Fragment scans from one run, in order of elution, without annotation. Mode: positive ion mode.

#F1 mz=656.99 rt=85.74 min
[283.2623]=27
[289.2002]=15
[291.2162]=100
[292.2203]=21
[309.2267]=58
[309.2783]=19
[349.2577]=39
[350.2592]=14
[367.2686]=71
[368.2717]=19
[389.2484]=38
[407.3001]=29
[413.2669]=18
[425.3106]=54
[425.7361]=15
[426.3143]=14
[441.2968]=18
[447.2906]=47
[465.3421]=13
[483.3539]=28
[497.3821]=19
[505.3326]=56
[541.3915]=15
[563.3764]=60
[564.3806]=14
[621.4197]=55
[622.4216]=15
[655.3614]=20

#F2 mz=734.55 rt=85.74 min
[215.1638]=7
[227.2002]=16
[231.1587]=7
[233.1745]=100
[234.1777]=13
[251.1847]=10
[255.2314]=8
[283.2618]=5
[291.2162]=23
[309.2277]=13
[349.2574]=9
[367.2682]=11
[389.2510]=12
[407.2987]=6
[425.3086]=9
[447.2908]=18
[483.3528]=5
[496.3289]=5
[505.3341]=17
[506.3366]=6
[563.3761]=19
[621.4184]=23
[622.4185]=5
[677.4461]=5
[679.4614]=20
[680.4611]=6
[699.4733]=6
[734.5513]=4

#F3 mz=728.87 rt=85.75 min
[157.1222]=38
[159.1381]=10
[167.0338]=13
[173.1172]=6
[175.1328]=100
[176.1362]=13
[233.1746]=47
[234.1782]=8
[251.1850]=6
[291.2155]=10
[309.2275]=6
[313.1986]=6
[331.2091]=7
[371.2399]=6
[389.2503]=24
[390.2531]=9
[447.2924]=29
[448.2961]=11
[503.3184]=6
[505.3340]=24
[506.3381]=12
[563.3760]=25
[564.3791]=13
[621.4168]=24
[622.4190]=15
[679.4604]=21
[680.4603]=11
[726.1618]=6

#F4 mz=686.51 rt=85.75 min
[223.0630]=23
[225.0425]=27
[233.1745]=99
[234.1785]=16
[285.0091]=47
[286.0093]=17
[291.2165]=26
[299.0618]=29
[309.2263]=19
[355.0697]=52
[356.0708]=25
[357.0692]=14
[359.0279]=100
[360.0281]=39
[361.0260]=33
[367.2681]=16
[389.2509]=34
[409.2679]=15
[447.2934]=40
[467.3058]=17
[496.3314]=14
[505.3351]=43
[563.3760]=38
[564.3786]=17
[621.4183]=42
[679.4597]=45
[680.4656]=24
[684.4393]=31

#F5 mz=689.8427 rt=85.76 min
[149.0233]=19
[157.1223]=35
[158.1259]=4
[159.1378]=10
[173.1172]=5
[175.1328]=100
[176.1358]=10
[215.1641]=6
[227.1999]=7
[233.1743]=45
[234.1783]=6
[251.1847]=6
[291.2155]=10
[301.1401]=4
[309.2272]=6
[313.1972]=4
[349.2574]=4
[367.2690]=7
[389.2493]=8
[413.2641]=6
[447.2920]=10
[505.3325]=10
[563.3757]=11
[564.3808]=3
[621.4189]=13
[679.4586]=13
[680.4641]=4
[687.4664]=3

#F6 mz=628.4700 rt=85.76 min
[175.1330]=76
[176.1364]=7
[177.1113]=3
[227.2005]=100
[228.2039]=14
[233.1747]=34
[234.1776]=3
[283.2628]=4
[291.2168]=7
[309.2260]=8
[355.0699]=7
[367.2692]=6
[377.8055]=12
[389.2507]=10
[395.8161]=3
[404.7888]=7
[420.8092]=7
[422.8037]=63
[425.8267]=4
[447.2921]=10
[467.7994]=19
[481.8176]=11
[482.8177]=9
[483.8180]=3
[485.8125]=28
[505.3311]=6
[563.3749]=10
[621.4166]=12

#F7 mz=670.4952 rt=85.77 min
[149.0235]=39
[157.1224]=38
[159.1381]=10
[167.0555]=7
[175.1328]=100
[176.1366]=11
[225.0424]=11
[227.2003]=61
[233.1745]=47
[253.1409]=9
[283.2625]=8
[285.0091]=29
[286.0102]=12
[287.0085]=8
[291.2157]=10
[299.0608]=19
[300.0631]=10
[355.0693]=22
[356.0705]=14
[357.0659]=7
[359.0278]=18
[360.0298]=15
[361.0253]=17
[389.2518]=10
[447.2919]=11
[505.3363]=12
[563.3767]=11
[621.4191]=11

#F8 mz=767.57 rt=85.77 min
[159.1380]=10
[173.1174]=5
[174.0719]=7
[175.1329]=100
[176.1364]=11
[185.0808]=13
[199.1694]=5
[227.2003]=6
[233.1746]=51
[234.1778]=7
[247.2058]=10
[251.1848]=6
[291.2169]=7
[309.2276]=6
[367.2692]=6
[389.2513]=6
[447.2929]=6
[495.4405]=17
[505.3349]=6
[509.4557]=6
[523.4716]=13
[563.3770]=7
[621.4178]=8
[679.4598]=6
[737.5015]=8
[764.8597]=8
[765.1925]=10
[765.5093]=11

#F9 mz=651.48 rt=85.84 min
[137.1067]=3
[149.0233]=22
[157.1222]=40
[159.1379]=7
[171.1378]=3
[173.1175]=3
[174.0718]=10
[175.1329]=100
[176.1366]=10
[177.1122]=13
[203.0910]=5
[215.1645]=3
[227.2002]=9
[232.1129]=3
[233.1746]=43
[234.1783]=7
[251.1855]=7
[263.0814]=3
[264.2683]=3
[283.2622]=3
[291.2155]=10
[309.2269]=6
[359.0273]=3
[367.2685]=3
[447.2896]=5
[597.3103]=3
[621.4181]=3
[649.4413]=6

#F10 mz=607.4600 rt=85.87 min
[173.1172]=6
[175.1329]=100
[176.1362]=9
[177.1123]=13
[215.1641]=5
[217.1041]=6
[219.2108]=8
[223.0631]=4
[225.0427]=7
[231.1591]=4
[233.1745]=44
[234.1781]=5
[237.2218]=7
[251.1838]=6
[285.0094]=32
[291.2153]=10
[299.0616]=9
[309.2260]=9
[355.0691]=33
[359.0281]=20
[367.2688]=10
[389.2500]=9
[425.3111]=5
[426.7972]=6
[447.2920]=12
[505.3353]=11
[563.3774]=12
[605.3943]=5

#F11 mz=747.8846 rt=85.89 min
[157.1222]=38
[158.1257]=5
[159.1379]=10
[173.1176]=6
[174.0723]=4
[175.1328]=100
[176.1362]=10
[184.0733]=13
[233.1744]=50
[234.1777]=6
[283.2634]=4
[291.2151]=9
[309.2266]=5
[313.1984]=5
[349.2581]=4
[367.2681]=5
[389.2503]=11
[413.2646]=5
[447.2918]=14
[505.3341]=15
[563.3751]=13
[564.3795]=4
[621.4173]=14
[622.4225]=4
[679.4587]=15
[680.4603]=5
[737.5007]=15
[738.5074]=6

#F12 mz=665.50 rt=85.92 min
[215.1638]=12
[225.0429]=12
[227.2000]=19
[231.1586]=10
[233.1744]=95
[234.1772]=12
[239.0949]=13
[251.1843]=12
[285.0092]=18
[291.2159]=21
[299.0616]=13
[309.2266]=19
[311.2935]=13
[331.2080]=11
[359.0278]=100
[367.2692]=19
[389.2502]=23
[425.3091]=11
[439.2032]=20
[447.2921]=27
[495.2657]=69
[496.2689]=35
[505.3336]=30
[551.3293]=19
[552.3321]=10
[563.3752]=28
[621.4193]=28
[663.4496]=21

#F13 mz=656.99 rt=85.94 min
[283.2614]=15
[291.2168]=100
[292.2189]=11
[308.1572]=9
[309.2257]=50
[309.2786]=13
[312.1271]=12
[349.2581]=35
[367.2682]=75
[368.2708]=9
[389.2499]=51
[407.3025]=10
[413.2668]=37
[425.3097]=65
[429.2834]=9
[441.2972]=40
[447.2918]=66
[465.3404]=13
[483.3534]=31
[497.3821]=28
[503.3214]=9
[505.3320]=58
[506.3401]=11
[563.3736]=72
[619.4008]=14
[621.4196]=71
[622.4192]=31
[655.3654]=36

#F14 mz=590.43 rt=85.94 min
[163.1480]=16
[165.0910]=14
[171.0991]=19
[172.0942]=56
[173.0779]=17
[174.0717]=25
[175.1330]=100
[177.1122]=19
[203.0922]=19
[219.2111]=35
[232.1127]=8
[233.1740]=44
[237.2210]=22
[247.2059]=29
[283.2626]=14
[291.2342]=38
[318.7905]=15
[321.1688]=13
[336.8019]=8
[381.8001]=13
[413.2654]=33
[422.8008]=47
[423.8021]=19
[426.7972]=24
[441.2953]=70
[442.3006]=21
[467.8010]=14
[588.4524]=16

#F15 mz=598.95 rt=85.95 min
[175.1328]=100
[176.1361]=10
[182.1904]=8
[233.1745]=42
[234.1777]=6
[251.1848]=8
[255.2317]=8
[291.2153]=9
[299.0622]=11
[300.0620]=10
[301.0585]=10
[313.2722]=15
[327.2891]=12
[355.0690]=6
[367.2674]=10
[407.8164]=8
[413.2638]=10
[425.3101]=6
[425.7361]=14
[425.8257]=16
[447.2933]=10
[452.7223]=8
[481.8195]=14
[505.3308]=9
[563.3750]=9
[563.5017]=7
[565.5168]=12
[597.3115]=6

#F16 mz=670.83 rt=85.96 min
[149.0233]=62
[157.1222]=37
[175.1329]=91
[176.1365]=12
[225.0428]=12
[227.2004]=100
[233.1745]=45
[253.1409]=16
[283.2633]=13
[285.0089]=29
[286.0084]=15
[287.0073]=11
[291.2142]=11
[299.0620]=25
[311.2935]=12
[355.0703]=21
[356.0712]=12
[359.0285]=27
[360.0291]=16
[361.0263]=25
[362.0261]=10
[389.2508]=22
[447.2927]=26
[448.2925]=11
[505.3348]=24
[563.3760]=16
[621.4186]=19
[622.4211]=10

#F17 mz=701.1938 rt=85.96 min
[149.0232]=5
[157.1223]=15
[159.1378]=4
[175.1328]=40
[176.1364]=5
[227.2007]=5
[233.1745]=22
[234.1783]=3
[251.1850]=3
[291.2171]=5
[299.0620]=3
[312.3252]=3
[331.2088]=3
[355.0692]=3
[359.0277]=3
[389.2504]=11
[429.2814]=3
[447.2924]=17
[448.2939]=4
[505.3336]=14
[506.3390]=4
[563.3763]=13
[564.3788]=4
[621.4178]=17
[622.4183]=4
[679.4590]=16
[680.4618]=6
[699.4758]=100

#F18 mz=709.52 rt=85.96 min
[149.0233]=12
[157.1223]=42
[158.1257]=4
[159.1380]=9
[165.0910]=6
[173.1175]=6
[174.0719]=7
[175.1329]=100
[176.1362]=11
[203.0927]=6
[227.2004]=29
[228.2038]=4
[232.1131]=4
[233.1743]=49
[234.1777]=6
[251.1850]=6
[291.2162]=11
[309.2266]=6
[349.2585]=4
[362.1475]=5
[367.2683]=6
[389.2513]=7
[447.2911]=9
[505.3341]=9
[563.3755]=7
[621.4171]=9
[679.4600]=11
[707.4845]=16

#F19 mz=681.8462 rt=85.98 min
[149.0233]=12
[157.1223]=35
[159.1379]=9
[175.1328]=91
[176.1362]=9
[225.0428]=9
[233.1745]=46
[234.1776]=7
[285.0093]=21
[291.2160]=11
[299.0615]=10
[355.0696]=14
[359.0278]=25
[367.2683]=7
[389.2499]=16
[439.2021]=11
[447.2925]=26
[495.2654]=60
[496.2688]=26
[505.3341]=24
[506.3368]=8
[551.3282]=24
[552.3314]=12
[563.3764]=25
[564.3781]=8
[621.4180]=26
[622.4232]=8
[679.4594]=100

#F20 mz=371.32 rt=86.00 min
[111.0443]=14
[129.0546]=22
[133.0857]=3
[147.0648]=4
[149.0447]=3
[167.0553]=3
[266.9983]=3
[268.9774]=13
[269.9776]=3
[270.9758]=2
[285.0091]=100
[286.0094]=28
[287.0064]=17
[299.0612]=8
[300.0618]=3
[303.0202]=3
[355.0692]=20
[356.0697]=8
[357.0677]=5

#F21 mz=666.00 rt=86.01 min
[225.0424]=15
[227.2005]=12
[233.1744]=59
[239.0947]=12
[251.1842]=9
[285.0096]=21
[291.2162]=13
[299.0608]=12
[309.2261]=8
[313.1974]=9
[331.2083]=14
[341.0174]=9
[355.0697]=12
[359.0279]=100
[360.0283]=23
[367.2680]=13
[389.2502]=37
[425.3106]=9
[447.2915]=43
[448.2973]=8
[495.2648]=27
[496.2686]=15
[505.3338]=38
[563.3775]=35
[621.4178]=36
[622.4204]=8
[663.4601]=8
[664.4609]=8

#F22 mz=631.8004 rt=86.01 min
[133.0859]=21
[149.0233]=21
[157.1222]=46
[159.1380]=11
[165.0907]=7
[174.0716]=6
[175.1328]=100
[176.1361]=11
[203.0925]=7
[227.2005]=11
[228.2029]=8
[233.1743]=43
[247.2049]=14
[251.1852]=7
[283.2620]=7
[291.2300]=10
[301.1395]=8
[377.8047]=8
[389.2501]=13
[413.2653]=27
[414.2686]=8
[422.8025]=40
[423.8050]=11
[447.2915]=19
[485.8125]=9
[505.3348]=18
[563.3774]=14
[621.4167]=14

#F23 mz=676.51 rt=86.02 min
[203.0925]=11
[215.1640]=6
[227.1994]=7
[233.1744]=100
[234.1790]=11
[247.2060]=24
[251.1846]=15
[255.2322]=5
[283.2625]=11
[284.2941]=4
[289.1581]=5
[291.2300]=34
[309.2260]=7
[313.1980]=5
[349.2546]=5
[362.1394]=5
[367.2672]=11
[389.2486]=20
[447.2920]=17
[496.3284]=5
[505.3339]=19
[506.3398]=5
[563.3726]=16
[564.3817]=5
[621.4161]=24
[622.4216]=4
[674.3420]=5
[676.5053]=5

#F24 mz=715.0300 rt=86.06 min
[215.1631]=10
[227.2001]=40
[231.1583]=6
[233.1745]=100
[234.1782]=13
[251.1859]=12
[291.2161]=24
[292.2217]=4
[309.2265]=15
[313.1976]=3
[349.2588]=9
[350.2610]=2
[367.2677]=16
[389.2502]=12
[407.3003]=5
[425.3099]=12
[426.3141]=3
[447.2918]=16
[483.3499]=5
[487.3232]=2
[505.3337]=15
[506.3348]=3
[563.3754]=18
[564.3798]=2
[621.4163]=18
[622.4179]=4
[679.4612]=16
[680.4641]=5

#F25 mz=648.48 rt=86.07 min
[202.0925]=12
[203.0929]=19
[227.2003]=16
[231.1154]=17
[232.1135]=25
[233.1743]=100
[234.1778]=14
[251.1849]=17
[260.1344]=12
[261.1337]=15
[264.2675]=13
[291.2162]=19
[309.2267]=13
[347.1772]=14
[367.2683]=13
[389.2502]=18
[408.7867]=17
[409.2674]=19
[426.7968]=30
[438.2857]=15
[441.2915]=33
[447.2897]=30
[467.3070]=16
[505.3372]=31
[525.3506]=15
[563.3776]=30
[621.4164]=27
[646.4930]=16

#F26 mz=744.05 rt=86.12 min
[225.0428]=20
[233.1742]=76
[239.0949]=19
[285.0096]=31
[291.2168]=20
[299.0612]=100
[300.0620]=51
[301.0588]=34
[309.2259]=14
[313.1989]=14
[344.9766]=18
[355.0688]=35
[359.0280]=51
[360.0281]=32
[361.0255]=24
[389.2495]=33
[413.2671]=15
[447.2926]=50
[496.3282]=21
[505.3347]=50
[525.3484]=14
[563.3741]=48
[621.4168]=46
[622.4194]=17
[679.4596]=45
[680.4645]=23
[737.5007]=56
[738.5051]=27

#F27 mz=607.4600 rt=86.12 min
[173.1175]=5
[174.0719]=5
[175.1328]=100
[176.1361]=11
[177.1120]=14
[203.0925]=4
[215.1638]=5
[219.2106]=8
[223.0630]=5
[225.0429]=4
[233.1745]=47
[234.1780]=7
[237.2207]=6
[251.1848]=5
[285.0092]=28
[291.2159]=10
[299.0611]=10
[309.2265]=10
[331.2083]=4
[349.2570]=4
[355.0693]=28
[359.0271]=16
[367.2691]=10
[389.2512]=12
[425.3096]=5
[447.2921]=15
[505.3336]=13
[563.3757]=13

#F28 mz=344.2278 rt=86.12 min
[87.0446]=4
[89.0602]=100
[90.0635]=5
[96.0813]=2
[98.9846]=30
[116.1436]=4
[133.0860]=38
[134.0892]=3
[174.9918]=4
[177.1121]=4
[240.2316]=2

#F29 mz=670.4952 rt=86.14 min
[149.0233]=53
[157.1223]=34
[159.1381]=10
[175.1328]=88
[225.0427]=15
[227.2002]=100
[233.1745]=41
[253.1405]=14
[283.2632]=18
[285.0094]=33
[286.0089]=12
[287.0067]=10
[299.0617]=17
[311.2934]=10
[355.0695]=23
[359.0280]=28
[360.0280]=19
[361.0256]=25
[389.2502]=24
[390.2527]=10
[441.2971]=10
[447.2930]=27
[448.2952]=12
[505.3346]=29
[506.3360]=12
[563.3764]=23
[564.3788]=12
[621.4166]=23

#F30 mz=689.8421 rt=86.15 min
[149.0232]=16
[157.1222]=42
[159.1376]=11
[173.1173]=5
[174.0718]=6
[175.1327]=100
[176.1362]=12
[227.1993]=7
[232.1134]=6
[233.1745]=48
[234.1782]=6
[251.1852]=6
[255.2313]=6
[283.2629]=6
[291.2155]=9
[331.2079]=5
[362.1441]=5
[367.2680]=7
[389.2498]=18
[413.2655]=5
[447.2903]=16
[505.3341]=19
[563.3750]=18
[594.3176]=5
[621.4191]=17
[622.4220]=9
[679.4600]=20
[680.4590]=6

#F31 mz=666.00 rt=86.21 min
[225.0429]=15
[227.2005]=12
[231.1590]=9
[233.1743]=67
[234.1780]=9
[239.0944]=12
[285.0085]=15
[291.2159]=17
[299.0612]=13
[309.2252]=11
[311.2939]=9
[313.1978]=12
[331.2091]=14
[355.0702]=10
[359.0279]=100
[360.0285]=20
[367.2686]=13
[389.2508]=38
[439.2023]=9
[447.2921]=40
[448.2959]=8
[495.2654]=38
[496.2692]=22
[505.3340]=42
[561.3601]=9
[563.3760]=37
[564.3773]=9
[621.4188]=34

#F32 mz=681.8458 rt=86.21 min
[149.0232]=9
[157.1222]=34
[159.1379]=8
[175.1328]=94
[176.1363]=10
[225.0430]=9
[233.1744]=46
[251.1849]=7
[285.0093]=20
[291.2158]=11
[299.0602]=10
[309.2278]=7
[355.0696]=14
[359.0277]=22
[367.2686]=7
[389.2519]=14
[439.2038]=12
[447.2921]=24
[495.2651]=56
[496.2687]=25
[505.3336]=24
[551.3272]=22
[552.3322]=13
[563.3755]=24
[564.3785]=8
[621.4181]=26
[622.4204]=8
[679.4596]=100

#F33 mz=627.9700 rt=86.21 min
[175.1328]=100
[176.1358]=10
[215.1644]=4
[227.2003]=86
[228.2030]=13
[233.1745]=44
[251.1835]=4
[291.2154]=8
[309.2259]=9
[355.0686]=4
[367.2688]=7
[377.8047]=10
[389.2488]=10
[395.8139]=4
[404.7912]=4
[420.8072]=4
[422.8026]=39
[425.8270]=9
[447.2913]=16
[467.7988]=19
[481.8144]=17
[482.8188]=8
[483.8168]=7
[485.8098]=19
[505.3365]=15
[563.3756]=18
[564.3776]=4
[621.4164]=19

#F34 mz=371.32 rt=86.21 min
[111.0444]=20
[129.0547]=29
[133.0858]=5
[147.0651]=5
[149.0450]=2
[167.0555]=3
[266.9979]=3
[268.9776]=13
[269.9779]=3
[285.0093]=100
[286.0096]=26
[287.0069]=16
[299.0614]=9
[300.0625]=2
[303.0203]=2
[355.0694]=19
[356.0703]=8
[357.0678]=5

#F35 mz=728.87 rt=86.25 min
[157.1222]=37
[159.1379]=10
[167.0337]=8
[175.1328]=100
[176.1360]=12
[233.1744]=51
[291.2162]=11
[313.1974]=9
[331.2096]=10
[371.2393]=7
[389.2505]=30
[390.2543]=12
[447.2920]=43
[448.2963]=16
[487.3249]=7
[505.3333]=37
[506.3380]=17
[563.3757]=35
[564.3795]=18
[621.4181]=31
[622.4214]=18
[677.4436]=7
[679.4591]=32
[680.4653]=17
[726.1633]=10
[726.5022]=11

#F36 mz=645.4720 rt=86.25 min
[149.0231]=11
[157.1223]=39
[159.1378]=11
[173.0722]=9
[174.0719]=11
[175.1328]=100
[176.1362]=10
[203.0925]=11
[232.1131]=9
[233.1743]=39
[253.1407]=42
[254.1447]=8
[283.2626]=10
[301.1397]=11
[347.1776]=8
[389.2515]=25
[409.2682]=10
[413.2658]=34
[414.2677]=17
[425.7341]=16
[426.7975]=9
[441.2910]=22
[447.2933]=34
[448.2951]=9
[452.7217]=9
[505.3335]=31
[563.3751]=30
[621.4163]=34

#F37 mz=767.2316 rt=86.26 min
[174.0722]=12
[175.1327]=100
[176.1364]=9
[185.0802]=10
[199.1693]=12
[203.0921]=10
[211.2055]=9
[227.2005]=19
[233.1743]=46
[247.2054]=25
[255.2315]=11
[291.2348]=19
[389.2503]=24
[447.2924]=30
[495.2638]=12
[495.4406]=32
[505.3342]=30
[523.4713]=25
[524.4753]=10
[551.3299]=11
[563.3759]=24
[621.4175]=31
[679.4584]=35
[737.5005]=38
[738.5039]=10
[764.8582]=30
[765.1934]=34
[765.5039]=54

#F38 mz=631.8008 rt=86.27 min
[133.0860]=32
[149.0233]=19
[157.1223]=42
[159.1378]=9
[174.0718]=13
[175.1328]=100
[176.1360]=9
[227.2005]=17
[228.2048]=10
[233.1744]=39
[247.2057]=16
[283.2617]=12
[291.2346]=16
[377.8063]=17
[389.2517]=14
[395.8168]=10
[413.2652]=25
[422.8035]=61
[423.8033]=22
[424.8046]=12
[425.7350]=11
[426.7983]=12
[447.2922]=20
[467.8015]=11
[485.8112]=18
[505.3353]=20
[563.3753]=20
[621.4181]=14

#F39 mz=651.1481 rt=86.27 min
[149.0233]=11
[157.1223]=42
[158.1258]=5
[159.1380]=8
[173.1173]=6
[174.0717]=7
[175.0704]=4
[175.1328]=100
[176.1361]=9
[177.1122]=6
[193.1435]=4
[203.0925]=4
[215.1640]=4
[227.1999]=7
[232.1133]=5
[233.1746]=42
[234.1779]=6
[251.1846]=6
[263.0816]=7
[291.2159]=9
[309.2265]=5
[359.0274]=5
[367.2681]=5
[389.2499]=5
[447.2921]=6
[505.3336]=6
[563.3745]=7
[621.4193]=8

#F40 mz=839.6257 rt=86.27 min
[116.0793]=5
[117.0913]=100
[118.0948]=6
[149.0234]=5
[157.1223]=34
[158.1256]=4
[159.1380]=7
[175.1329]=60
[176.1360]=6
[227.2009]=7
[233.1744]=20
[251.1842]=4
[291.2163]=4
[331.2076]=4
[367.2677]=2
[389.2519]=9
[447.2941]=13
[505.3335]=13
[563.3754]=14
[564.3770]=4
[583.3932]=4
[621.4195]=16
[622.4219]=5
[679.4587]=21
[737.5039]=18
[738.5085]=5
[795.5449]=14
[796.5429]=7

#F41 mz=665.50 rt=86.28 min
[215.1634]=11
[225.0423]=14
[227.1999]=23
[231.1590]=14
[233.1740]=81
[234.1779]=13
[285.0097]=16
[291.2156]=18
[309.2261]=15
[311.2940]=20
[313.1973]=13
[331.2087]=20
[359.0278]=100
[367.2680]=26
[371.2384]=10
[389.2508]=51
[439.2015]=24
[447.2930]=58
[467.3074]=12
[487.3261]=13
[495.2651]=68
[496.2702]=36
[505.3328]=57
[551.3251]=26
[563.3768]=53
[621.4185]=49
[622.4176]=12
[663.4622]=57

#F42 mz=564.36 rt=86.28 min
[157.1225]=5
[163.1479]=4
[172.0942]=31
[173.0784]=7
[175.1329]=16
[177.1120]=24
[219.2105]=7
[233.1743]=8
[281.2952]=4
[282.2787]=17
[310.3098]=17
[389.8050]=11
[403.7842]=7
[405.8232]=9
[407.8167]=62
[408.8223]=4
[413.2657]=6
[414.2686]=4
[423.8324]=14
[425.8270]=97
[426.8339]=7
[436.8203]=4
[443.8380]=23
[463.8048]=13
[479.8214]=15
[481.8163]=100
[482.8192]=9
[495.8311]=4

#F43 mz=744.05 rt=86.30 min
[225.0429]=11
[233.1745]=100
[234.1781]=15
[239.0946]=13
[251.1840]=12
[285.0092]=28
[291.2159]=26
[299.0613]=67
[300.0620]=26
[301.0596]=20
[309.2271]=16
[344.9750]=15
[355.0697]=24
[359.0280]=32
[360.0287]=16
[361.0267]=19
[367.2687]=15
[389.2497]=25
[413.2652]=14
[447.2921]=37
[505.3335]=33
[563.3759]=33
[621.4171]=31
[622.4223]=13
[679.4613]=39
[680.4666]=15
[737.4999]=42
[738.5042]=17

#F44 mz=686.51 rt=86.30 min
[223.0637]=18
[225.0428]=19
[233.1745]=100
[234.1785]=12
[251.1851]=13
[285.0094]=34
[286.0101]=14
[287.0079]=11
[291.2156]=24
[299.0615]=27
[309.2270]=14
[331.2076]=11
[355.0693]=31
[356.0699]=18
[357.0679]=18
[359.0276]=62
[360.0283]=33
[361.0265]=28
[367.2685]=18
[389.2518]=19
[447.2925]=30
[505.3339]=26
[563.3751]=25
[564.3816]=11
[621.4203]=29
[679.4611]=33
[680.4637]=16
[684.4472]=15

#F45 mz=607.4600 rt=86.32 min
[173.1173]=7
[175.1329]=100
[176.1359]=9
[177.1122]=18
[215.1638]=6
[217.1046]=9
[219.2110]=8
[225.0431]=6
[233.1746]=49
[234.1776]=9
[251.1848]=6
[285.0093]=27
[291.2151]=11
[299.0618]=11
[309.2258]=8
[313.1985]=7
[331.2081]=7
[349.2570]=5
[355.0692]=24
[359.0278]=14
[367.2701]=11
[389.2503]=23
[425.3098]=7
[447.2928]=27
[487.3239]=5
[503.3189]=5
[505.3342]=24
[563.3773]=19

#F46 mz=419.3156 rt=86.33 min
[57.0707]=31
[71.0863]=65
[72.0896]=4
[85.1018]=33
[89.0602]=4
[121.0652]=5
[149.0233]=100
[150.0267]=9

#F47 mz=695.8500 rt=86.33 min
[215.1637]=10
[233.1747]=100
[234.1786]=16
[251.1844]=10
[291.2166]=25
[309.2261]=15
[311.2944]=13
[313.1983]=13
[331.2085]=20
[349.2584]=12
[367.2692]=23
[371.2393]=14
[389.2498]=52
[425.3106]=12
[429.2816]=10
[447.2921]=69
[448.2965]=12
[487.3257]=11
[505.3347]=59
[506.3366]=16
[561.3610]=11
[563.3762]=57
[564.3752]=18
[619.4038]=11
[621.4171]=53
[622.4208]=14
[679.4597]=40
[680.4645]=15

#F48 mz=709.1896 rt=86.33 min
[149.0233]=10
[157.1223]=40
[159.1379]=10
[165.0911]=5
[173.1176]=7
[174.0718]=6
[175.1329]=100
[176.1363]=9
[203.0928]=6
[215.1636]=4
[227.2005]=32
[228.2037]=5
[232.1137]=4
[233.1743]=48
[234.1771]=8
[251.1851]=7
[291.2161]=10
[309.2268]=5
[362.1481]=4
[367.2683]=6
[389.2503]=6
[447.2928]=8
[505.3356]=8
[563.3754]=7
[621.4196]=9
[679.4583]=8
[706.8168]=6
[707.4882]=19

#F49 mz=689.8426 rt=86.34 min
[149.0233]=21
[157.1223]=35
[159.1381]=7
[173.1171]=5
[173.1324]=4
[174.0720]=4
[175.1328]=100
[176.1361]=9
[227.1998]=8
[233.1745]=39
[234.1781]=5
[251.1843]=4
[255.2318]=5
[291.2162]=8
[309.2259]=4
[349.2582]=5
[367.2682]=6
[389.2483]=9
[413.2653]=7
[447.2941]=11
[487.3224]=4
[505.3351]=12
[506.3355]=4
[563.3762]=12
[621.4175]=13
[622.4210]=4
[679.4593]=14
[680.4626]=5

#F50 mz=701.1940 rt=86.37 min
[149.0233]=16
[157.1223]=27
[159.1379]=6
[173.1174]=4
[175.1328]=68
[176.1363]=6
[233.1745]=37
[234.1779]=5
[251.1849]=4
[291.2163]=8
[312.3259]=5
[313.1976]=4
[331.2088]=5
[367.2683]=4
[389.2503]=13
[425.3104]=4
[447.2925]=21
[448.2957]=4
[505.3342]=22
[506.3386]=5
[563.3762]=23
[564.3807]=6
[619.4030]=4
[621.4183]=25
[622.4213]=7
[679.4592]=23
[680.4625]=9
[699.4757]=100

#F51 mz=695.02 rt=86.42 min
[193.1427]=4
[215.1644]=12
[227.2001]=6
[231.1590]=7
[233.1744]=100
[234.1781]=13
[251.1851]=14
[268.0998]=6
[291.2157]=26
[309.2254]=14
[309.2778]=7
[311.2932]=9
[313.1972]=7
[331.2080]=8
[349.2563]=9
[367.2677]=20
[368.2717]=6
[371.2399]=3
[389.2512]=28
[413.2633]=10
[425.3101]=13
[447.2929]=26
[483.3517]=8
[505.3351]=26
[561.3622]=5
[563.3750]=26
[621.4163]=25
[679.4570]=21

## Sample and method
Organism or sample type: Theonella swinhoei
MS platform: Q Exactive
Preparation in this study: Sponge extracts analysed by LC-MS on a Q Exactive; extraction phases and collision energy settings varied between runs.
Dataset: Theonella swinhoei (white chemotype)
